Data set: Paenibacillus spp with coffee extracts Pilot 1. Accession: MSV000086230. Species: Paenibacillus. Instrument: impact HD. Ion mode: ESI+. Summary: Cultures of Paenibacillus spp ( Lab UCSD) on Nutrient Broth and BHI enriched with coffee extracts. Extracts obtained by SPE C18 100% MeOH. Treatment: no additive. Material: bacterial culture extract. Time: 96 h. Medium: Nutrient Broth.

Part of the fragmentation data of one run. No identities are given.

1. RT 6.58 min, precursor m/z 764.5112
131.0384   16; 698.4675   19; 698.9692   16; 699.4778   63; 699.9789   38; 700.4753   19; 720.4869   28; 720.9843   24; 721.4888   18; 728.4990   638; 729.0007   461; 729.5030   192; 730.0037   42; 761.4846   20; 761.8209   16; 762.5105   80; 762.7969   20; 764.5098   999

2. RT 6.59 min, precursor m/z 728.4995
117.0573   6; 175.1055   6; 603.4075   6; 698.4692   6; 699.4753   12; 699.9823   7; 728.4995   999

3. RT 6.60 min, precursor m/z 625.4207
157.0940   12; 393.9612   12; 477.9839   18; 540.0032   47; 558.0172   15; 614.3988   34; 614.8982   18; 622.0290   560; 623.0305   140; 625.4205   999

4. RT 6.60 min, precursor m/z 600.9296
99.0433   123; 115.0410   88; 157.0936   600; 215.1411   112; 353.2187   82; 371.2290   110; 429.2745   132; 487.3188   98; 519.2569   106; 582.3829   999; 582.8862   870; 583.3860   249; 597.4066   257; 597.9094   547; 598.4058   292; 598.9070   123

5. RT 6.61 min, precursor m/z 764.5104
603.4067   20; 699.4761   24; 720.4837   50; 720.9852   37; 728.4991   999; 729.0012   738; 729.5029   276; 730.0024   76; 762.5147   99; 764.5112   897

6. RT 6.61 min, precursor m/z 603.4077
157.0942   6; 582.3844   12; 582.8857   9; 603.4075   999

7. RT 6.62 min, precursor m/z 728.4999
117.0566   6; 175.1069   6; 603.4060   6; 728.4996   999

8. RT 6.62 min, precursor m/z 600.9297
99.0433   119; 157.0937   480; 158.0978   94; 215.1417   115; 371.2307   97; 429.2740   115; 519.2574   74; 582.3826   999; 582.8849   647; 583.3867   209; 597.4062   148; 597.9100   265; 598.4037   165; 598.9042   63

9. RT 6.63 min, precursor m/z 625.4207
477.9846   32; 540.0038   105; 558.0130   35; 614.3984   63; 614.9008   33; 622.0284   970; 623.0314   262; 625.4205   999

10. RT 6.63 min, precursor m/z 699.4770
157.0934   11; 603.4078   93; 603.9095   64; 604.4090   28; 604.9146   19; 625.9255   18; 626.4252   15; 632.4274   47; 632.9316   18; 654.4410   12; 654.9465   27; 655.4514   18; 673.4420   30; 673.7777   22; 674.1104   21; 697.4539   24; 697.9664   22; 699.4753   999

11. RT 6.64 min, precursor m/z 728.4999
117.0569   6; 728.4995   999

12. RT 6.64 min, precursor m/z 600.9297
99.0434   128; 157.0941   504; 158.0976   74; 215.1413   89; 371.2300   95; 429.2793   89; 519.2561   104; 582.3832   999; 582.8862   687; 583.3877   209; 597.4062   75; 597.9082   181; 598.4067   102

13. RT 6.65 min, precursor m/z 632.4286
157.0947   8; 603.4070   197; 603.9089   107; 604.4105   33; 604.9099   10; 611.4060   7; 629.4073   8; 629.7408   8; 630.0790   8; 632.4291   999

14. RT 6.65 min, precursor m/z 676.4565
157.0939   11; 603.4069   392; 603.9088   286; 604.4110   118; 604.9123   36; 632.4304   226; 632.9313   151; 633.4336   72; 633.9338   18; 648.4426   18; 648.9488   11; 672.9230   24; 673.4388   112; 673.7759   110; 674.1121   60; 674.4455   30; 674.7788   14; 676.4563   999

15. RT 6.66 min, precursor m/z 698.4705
157.0950   9; 603.4069   79; 603.9093   126; 604.4084   82; 604.9161   20; 625.4188   15; 632.4277   105; 632.9297   86; 633.4320   35; 649.7574   10; 654.4410   82; 654.9441   50; 655.4444   20; 655.9402   9; 673.4429   24; 673.7742   34; 674.1049   12; 698.4696   999

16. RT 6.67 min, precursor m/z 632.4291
157.0942   8; 603.4080   75; 603.9091   42; 604.4113   13; 611.4046   7; 611.9078   6; 629.4053   6; 629.7427   7; 630.0782   6; 632.4293   999

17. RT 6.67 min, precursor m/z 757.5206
117.0571   10; 175.1069   5; 233.1539   5; 603.4089   15; 603.9084   10; 632.4288   7; 632.9309   7; 720.4809   11; 720.9824   9; 727.4929   15; 727.9929   11; 728.4997   205; 729.0016   137; 729.5037   45; 730.0048   13; 754.1304   5; 757.5208   999

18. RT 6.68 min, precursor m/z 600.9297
99.0428   149; 157.0945   467; 215.1434   146; 371.2327   94; 519.2614   201; 582.3840   999; 582.8849   628; 583.3873   197; 597.9079   86; 598.3967   93

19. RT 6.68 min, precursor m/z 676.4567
157.0939   13; 603.4077   213; 603.9085   162; 604.4109   68; 604.9146   23; 632.4297   484; 632.9317   380; 633.4324   160; 633.9364   45; 634.4362   11; 643.4208   11; 648.4412   19; 673.4382   109; 673.7726   105; 674.1080   75; 674.4418   40; 674.7747   14; 676.4564   999

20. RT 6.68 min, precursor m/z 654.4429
157.0935   10; 625.4230   5; 629.4078   7; 629.7448   9; 633.4202   6; 643.4227   13; 643.9220   8; 651.4029   5; 654.4427   999

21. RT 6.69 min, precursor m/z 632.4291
157.0943   8; 603.4077   14; 603.9099   7; 611.4044   7; 611.9083   6; 629.4072   6; 629.7418   7; 632.4291   999

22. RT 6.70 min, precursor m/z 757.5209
117.0570   7; 175.1073   7; 632.4291   7; 632.9283   7; 727.4894   11; 727.9921   9; 728.4994   59; 729.0016   36; 729.5034   15; 757.5208   999

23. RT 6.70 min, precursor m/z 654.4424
157.0948   11; 629.7424   6; 632.4302   5; 633.4166   5; 634.7535   6; 643.4199   15; 643.9280   9; 651.4090   7; 654.4423   999

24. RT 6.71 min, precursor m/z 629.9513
99.0435   139; 157.0940   545; 215.1415   169; 371.2314   102; 429.2740   125; 603.4075   259; 603.9084   190; 604.4120   92; 605.4016   113; 605.7325   83; 611.4062   691; 611.9089   495; 612.4081   134; 626.4283   649; 626.9304   999; 627.4326   459; 627.9334   171

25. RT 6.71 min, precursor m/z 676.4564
603.4091   42; 603.9089   26; 604.4111   20; 632.4286   999; 632.9312   752; 633.4323   322; 633.9340   99; 634.4343   26; 643.4200   32; 673.4404   84; 673.7728   88; 674.1096   63; 674.4412   40; 676.4567   667

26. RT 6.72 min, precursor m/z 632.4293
157.0944   6; 611.4058   8; 611.9070   6; 629.4087   5; 629.7422   6; 632.4295   999

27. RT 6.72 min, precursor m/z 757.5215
117.0569   6; 175.1070   5; 632.4288   8; 632.9299   8; 727.4901   8; 727.9935   6; 728.4992   16; 729.0000   10; 757.5211   999

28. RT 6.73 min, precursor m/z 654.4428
157.0940   11; 629.4073   8; 629.7446   9; 630.0767   8; 632.4312   6; 632.9326   6; 633.4249   6; 643.4171   25; 643.9234   16; 644.4233   5; 651.4082   6; 654.4425   999

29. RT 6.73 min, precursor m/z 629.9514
99.0433   178; 115.0403   85; 157.0942   636; 158.0979   98; 177.0932   123; 215.1425   170; 371.2310   96; 429.2766   120; 603.4081   85; 611.4069   999; 611.9066   629; 612.4093   185; 626.4280   523; 626.9304   659; 627.4321   285; 627.9362   122

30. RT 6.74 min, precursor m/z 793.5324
632.4283   52; 632.9302   33; 705.4785   31; 728.5004   39; 749.5044   34; 750.0030   30; 756.5161   24; 757.5209   999; 758.0236   782; 758.5250   321; 759.0264   85; 759.5275   24; 790.1912   44; 790.5248   52; 790.8593   41; 791.1910   27; 791.5349   73; 793.5323   664

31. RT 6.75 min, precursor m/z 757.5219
117.0569   6; 175.1071   7; 632.4292   8; 632.9336   6; 727.4898   6; 728.4958   6; 757.5212   999

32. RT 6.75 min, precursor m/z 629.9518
99.0439   180; 157.0938   648; 158.0975   85; 177.0932   85; 215.1428   150; 371.2305   140; 429.2740   111; 605.4001   88; 611.4058   999; 611.9088   591; 612.4086   255; 626.4277   447; 626.9313   467; 627.4339   234; 627.9349   91

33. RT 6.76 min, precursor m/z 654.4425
99.0426   6; 157.0937   20; 295.1373   7; 629.4054   8; 629.7449   13; 630.0807   6; 632.4279   15; 632.9289   10; 633.4231   7; 643.4188   55; 643.9224   33; 644.4276   11; 651.4102   10; 654.4421   999

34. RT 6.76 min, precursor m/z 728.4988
632.4290   92; 632.9296   78; 633.4330   54; 633.9315   39; 634.4317   19; 654.4407   17; 654.9462   20; 655.4470   19; 661.4509   88; 661.9550   53; 662.4536   24; 683.9690   26; 684.4672   23; 685.4379   54; 686.4392   20; 726.4844   23; 726.8168   121; 728.4967   999

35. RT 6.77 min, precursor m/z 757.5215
117.0568   6; 175.1076   5; 632.4279   7; 727.4921   5; 757.5217   999

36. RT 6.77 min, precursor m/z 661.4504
157.0939   11; 632.4295   191; 632.9312   105; 633.4336   40; 633.9340   10; 640.4246   6; 658.7675   17; 659.1030   17; 659.4358   15; 659.7686   6; 661.4514   999

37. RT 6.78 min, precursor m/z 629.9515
99.0433   188; 115.0414   100; 157.0943   647; 177.0914   100; 206.1154   107; 215.1434   131; 353.2191   95; 371.2289   123; 429.2736   117; 611.4064   999; 611.9076   733; 612.4069   202; 626.4292   240; 626.9304   261; 627.4312   128

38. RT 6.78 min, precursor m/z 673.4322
632.4290   999; 632.9306   778; 633.4324   364; 633.9340   116; 634.4325   20; 643.4218   21; 670.4534   28

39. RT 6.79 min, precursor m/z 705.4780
632.4283   494; 632.9312   352; 633.4323   170; 633.9338   41; 634.4337   12; 661.4505   294; 661.9529   242; 662.4539   99; 662.9572   41; 663.4525   12; 677.4623   17; 677.9644   19; 678.4550   13; 701.9457   17; 702.4503   15; 702.7966   18; 703.1312   19; 705.4777   999

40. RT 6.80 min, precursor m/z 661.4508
157.0944   7; 632.4293   79; 632.9304   42; 633.4323   14; 640.4260   6; 658.7690   8; 659.1022   8; 659.4366   6; 661.4503   999

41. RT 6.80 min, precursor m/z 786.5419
175.1067   7; 632.4299   14; 632.9344   8; 661.4496   14; 661.9503   9; 705.4793   12; 726.8127   12; 727.1530   12; 727.4797   13; 749.5065   11; 750.0071   11; 756.5117   20; 757.0151   15; 757.5200   244; 758.0236   169; 758.5236   67; 759.0255   20; 786.5424   999

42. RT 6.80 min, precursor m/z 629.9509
99.0433   197; 157.0942   623; 177.0919   153; 215.1420   156; 429.2751   170; 600.0527   105; 611.4062   999; 611.9077   608; 612.4070   259; 626.4272   174; 626.9271   104

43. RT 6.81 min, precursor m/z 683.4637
157.0939   13; 631.4200   7; 632.4304   5; 654.0980   7; 654.4337   7; 663.4376   8; 663.7712   5; 672.4421   9; 680.4236   6; 683.4642   999

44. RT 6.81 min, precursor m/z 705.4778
632.4284   291; 632.9307   196; 633.4328   102; 633.9307   32; 661.4507   625; 661.9517   474; 662.4541   228; 662.9556   68; 663.4574   18; 672.4434   16; 677.4622   28; 678.1182   15; 678.4586   16; 702.4538   24; 702.7943   32; 703.1302   42; 703.4683   26; 705.4781   999

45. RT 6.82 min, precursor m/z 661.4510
157.0943   7; 632.4301   15; 632.9324   10; 640.4291   6; 661.4513   999

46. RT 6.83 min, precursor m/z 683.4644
157.0941   10; 654.4326   6; 662.4418   7; 663.4379   9; 663.7692   6; 672.4460   9; 672.9434   6; 680.4166   6; 683.4641   999

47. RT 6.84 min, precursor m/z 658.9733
99.0430   97; 157.0941   557; 177.0923   96; 215.1424   124; 371.2315   112; 429.2732   112; 632.4283   325; 632.9302   221; 634.0761   86; 634.4144   82; 640.4270   516; 640.9274   350; 641.4314   95; 655.4492   792; 655.9512   999; 656.0862   83; 656.4545   425; 656.9564   124

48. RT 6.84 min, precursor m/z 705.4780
632.4281   70; 632.9337   49; 633.4344   25; 661.4504   999; 661.9525   719; 662.4531   355; 662.9547   109; 663.4534   33; 672.4417   26; 677.4628   22; 702.7961   34; 703.1288   42; 703.4641   28; 705.4772   575

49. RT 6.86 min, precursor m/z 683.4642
157.0942   11; 663.4320   10; 663.7711   11; 672.4419   15; 672.9429   7; 680.4211   5; 683.4640   999

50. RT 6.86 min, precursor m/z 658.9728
99.0433   235; 157.0940   775; 206.1166   136; 215.1421   201; 371.2310   125; 429.2762   146; 634.0771   112; 640.4286   799; 640.9287   525; 641.4317   205; 655.4508   923; 655.9514   999; 656.0808   124; 656.4531   462; 656.9554   133

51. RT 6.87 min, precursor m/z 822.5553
661.4510   70; 661.9540   50; 734.4977   46; 734.9986   40; 756.5114   33; 757.5199   72; 758.0218   51; 761.1757   34; 761.5052   28; 778.5261   35; 779.0312   37; 785.5359   35; 786.5428   999; 787.0436   885; 787.5447   376; 788.0446   91; 820.5577   52; 822.5544   638

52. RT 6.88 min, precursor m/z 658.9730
99.0434   211; 115.0411   114; 157.0935   985; 177.0930   162; 215.1424   195; 371.2315   177; 429.2742   193; 634.0818   119; 640.4269   936; 640.9301   690; 641.4298   277; 655.4505   786; 655.9517   999; 656.4534   400; 656.9531   180

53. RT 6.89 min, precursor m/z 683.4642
99.0417   7; 157.0942   25; 215.1423   6; 634.4150   6; 654.4324   8; 658.7673   8; 659.1073   7; 659.4332   7; 661.4490   11; 662.4417   6; 663.4342   21; 663.7736   16; 664.1107   8; 672.4391   32; 672.9460   20; 673.4470   7; 680.4229   10; 683.4631   999

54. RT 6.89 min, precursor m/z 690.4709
157.0944   12; 661.4503   327; 661.9522   186; 662.4531   65; 662.9553   15; 663.4468   7; 687.4431   12; 688.1193   23; 688.4568   27; 688.7898   16; 690.4719   999

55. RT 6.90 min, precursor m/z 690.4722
157.0939   11; 661.4506   195; 661.9527   118; 662.4543   36; 662.9538   11; 687.4442   8; 688.1198   22; 688.4555   20; 688.7902   14; 690.4727   999

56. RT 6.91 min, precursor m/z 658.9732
80.9904   161; 99.0432   222; 157.0938   948; 177.0928   190; 206.1163   183; 215.1420   263; 371.2318   219; 429.2751   180; 640.4291   999; 640.9290   836; 641.4309   321; 655.4501   550; 655.9515   810; 656.4531   346

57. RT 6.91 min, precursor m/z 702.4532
661.4501   999; 661.9525   729; 662.4548   351; 662.9557   112; 663.4548   23; 672.4410   31; 672.9437   20; 699.4730   31; 699.9769   21

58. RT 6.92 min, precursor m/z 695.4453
661.4513   999; 661.9528   853; 662.4539   416; 662.9555   142; 663.4606   45; 690.9736   30; 691.4763   149; 691.9772   671; 692.4782   272; 692.7943   38; 692.9791   66; 693.1273   46; 693.4618   33; 693.7963   25

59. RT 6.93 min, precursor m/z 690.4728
157.0941   8; 661.4512   84; 661.9523   51; 662.4556   15; 688.1216   14; 688.4564   16; 688.7888   9; 690.4725   999

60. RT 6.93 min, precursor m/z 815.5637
117.0572   11; 661.4503   20; 661.9540   11; 690.4724   15; 690.9734   12; 734.4999   15; 735.0007   11; 778.5253   11; 779.0270   13; 785.5397   21; 786.0385   19; 786.5421   320; 787.0442   235; 787.5448   99; 788.0477   30; 795.1970   11; 795.5353   9; 815.5640   999

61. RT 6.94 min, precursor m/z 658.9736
99.0436   264; 157.0939   999; 215.1427   309; 371.2328   199; 429.2771   200; 629.4189   173; 634.0771   172; 634.7526   149; 640.4294   974; 640.9307   630; 655.4453   350; 655.9520   481; 656.4534   229

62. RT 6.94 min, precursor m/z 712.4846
157.0954   8; 660.4457   9; 660.9466   7; 661.4523   10; 663.4420   6; 663.7783   7; 682.7914   7; 683.1260   9; 683.4581   12; 688.1241   11; 688.4521   7; 688.7866   6; 701.4661   6; 708.9927   5; 709.4321   13; 712.4854   999

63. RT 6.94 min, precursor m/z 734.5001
661.4517   394; 661.9527   328; 662.4548   140; 662.9558   49; 690.4730   604; 690.9740   501; 691.4766   252; 691.9772   72; 706.4844   33; 712.1392   29; 712.4727   37; 712.8061   21; 731.4878   206; 731.8224   223; 732.1581   177; 732.4907   116; 732.8252   58; 734.4990   999

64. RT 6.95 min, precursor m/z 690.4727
157.0940   7; 661.4514   27; 661.9521   15; 688.1224   10; 688.4568   11; 688.7907   7; 690.4725   999

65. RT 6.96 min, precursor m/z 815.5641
117.0566   10; 175.1062   9; 233.1558   5; 690.4736   18; 690.9747   14; 691.4753   6; 734.5001   9; 785.5346   15; 786.0345   14; 786.5419   133; 787.0446   93; 787.5449   38; 788.0460   13; 795.2016   6; 795.5339   5; 811.8174   7; 815.5638   999

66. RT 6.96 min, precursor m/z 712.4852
99.0444   5; 157.0928   11; 663.7704   5; 668.4404   5; 682.7852   9; 683.1202   13; 683.4573   11; 688.1236   7; 688.4602   8; 701.4622   8; 701.9663   5; 709.0948   6; 709.4456   6; 712.4849   999

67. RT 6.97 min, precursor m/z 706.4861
157.0936   20; 658.7664   15; 661.4498   38; 661.9521   161; 662.4519   84; 662.9560   31; 663.4551   14; 682.7842   37; 683.1175   45; 683.4550   25; 683.7881   11; 688.4548   12; 702.7977   27; 703.1324   56; 703.4658   55; 703.7961   21; 704.7833   16; 706.4853   999

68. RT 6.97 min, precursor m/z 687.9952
99.0426   120; 157.0940   531; 177.0925   101; 206.1165   106; 215.1418   209; 661.4494   356; 661.9523   204; 663.4396   122; 663.7756   130; 664.1094   93; 668.4397   92; 669.4489   310; 669.9501   256; 684.4713   905; 684.9717   999; 685.4398   898; 685.9717   183; 686.4427   517

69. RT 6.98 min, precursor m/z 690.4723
157.0939   7; 688.1214   5; 688.4535   6; 690.4722   999

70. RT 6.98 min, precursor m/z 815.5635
117.0568   6; 175.1073   7; 233.1557   5; 690.4746   14; 690.9742   11; 691.4762   9; 765.8469   5; 785.5339   10; 786.0380   7; 786.5411   48; 787.0440   36; 787.5465   15; 815.5638   999

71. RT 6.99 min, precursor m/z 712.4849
157.0939   13; 663.7786   5; 668.4393   5; 682.7852   12; 683.1210   15; 683.4592   9; 683.7944   5; 688.4546   7; 701.4612   8; 709.4366   7; 712.4852   999

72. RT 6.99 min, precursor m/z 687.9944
99.0432   271; 157.0938   800; 158.0967   145; 177.0924   129; 206.1165   141; 215.1422   228; 371.2292   117; 429.2738   160; 661.4481   129; 663.4428   133; 668.4404   116; 669.4501   446; 669.9513   353; 684.4699   932; 684.9732   999; 685.4426   766; 685.9744   212; 686.4412   470

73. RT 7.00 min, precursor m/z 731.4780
661.4496   27; 682.7870   20; 690.4716   999; 690.9730   790; 691.4747   383; 691.9772   123; 692.4764   35; 701.4624   26; 728.4943   33; 728.9985   35; 731.4879   191

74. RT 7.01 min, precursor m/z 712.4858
115.0405   5; 157.0941   22; 215.1424   7; 429.2769   6; 653.4239   11; 653.7619   11; 663.7721   6; 668.4362   7; 682.7891   16; 683.1180   24; 683.4587   15; 683.7902   8; 688.1202   6; 701.4644   22; 701.9653   8; 709.4487   9; 709.7894   7; 712.4854   999
